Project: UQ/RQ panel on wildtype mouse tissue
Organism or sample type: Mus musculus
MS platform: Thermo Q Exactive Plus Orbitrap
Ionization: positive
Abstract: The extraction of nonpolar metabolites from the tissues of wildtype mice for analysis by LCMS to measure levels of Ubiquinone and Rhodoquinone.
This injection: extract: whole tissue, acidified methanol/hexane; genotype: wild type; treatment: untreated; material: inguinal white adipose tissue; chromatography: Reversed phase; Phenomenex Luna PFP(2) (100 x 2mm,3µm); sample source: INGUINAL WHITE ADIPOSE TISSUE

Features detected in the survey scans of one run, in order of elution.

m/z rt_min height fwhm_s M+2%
789.9 9.29 1.0e4 42 -
699.5 9.29 9.5e3 6 -
638.6 9.29 1.9e4 1 -
730.6 9.29 1.4e4 3 -
617.5 9.29 1.2e4 2 -
763.6 9.29 1.1e4 3 -
600.5 9.30 1.9e4 5 -
659.5 9.30 1.5e4 2 -
769.6 9.30 1.5e4 4 -
875.7 9.30 9.9e3 24 -
620.4 9.30 4.6e4 13 -
857.7 9.30 3.1e4 2 -
686.4 9.30 3.0e4 24 -
773.6 9.30 2.1e4 2 -
657.5 9.30 1.9e4 2 -
843.7 9.30 1.7e4 2 -
815.6 9.30 1.6e4 3 -
795.6 9.30 1.6e4 3 -
878.7 9.30 1.5e4 1 -
743.5 9.30 1.1e4 2 -
610.6 9.30 2.2e4 2 -
757.6 9.30 1.8e4 1 -
661.5 9.30 1.2e4 9 -
628.5 9.31 2.2e4 3 -
844.7 9.31 1.1e4 5 -
766.5 9.32 1.9e4 4 -
638.6 9.32 1.6e4 2 -
757.6 9.32 1.4e4 1 -
601.5 9.32 1.2e4 1 -
611.6 9.32 1.1e4 1 -
668.6 9.32 2.8e4 3 -
633.5 9.32 1.3e4 6 -
700.5 9.32 1.2e4 1 -
662.7 9.32 1.0e4 3 -
699.5 9.32 1.0e4 1 -
656.5 9.32 9.2e3 1 -
680.5 9.32 4.6e4 1 -
613.6 9.32 1.8e4 1 -
796.6 9.33 1.2e4 2 -
773.6 9.33 2.0e4 5 -
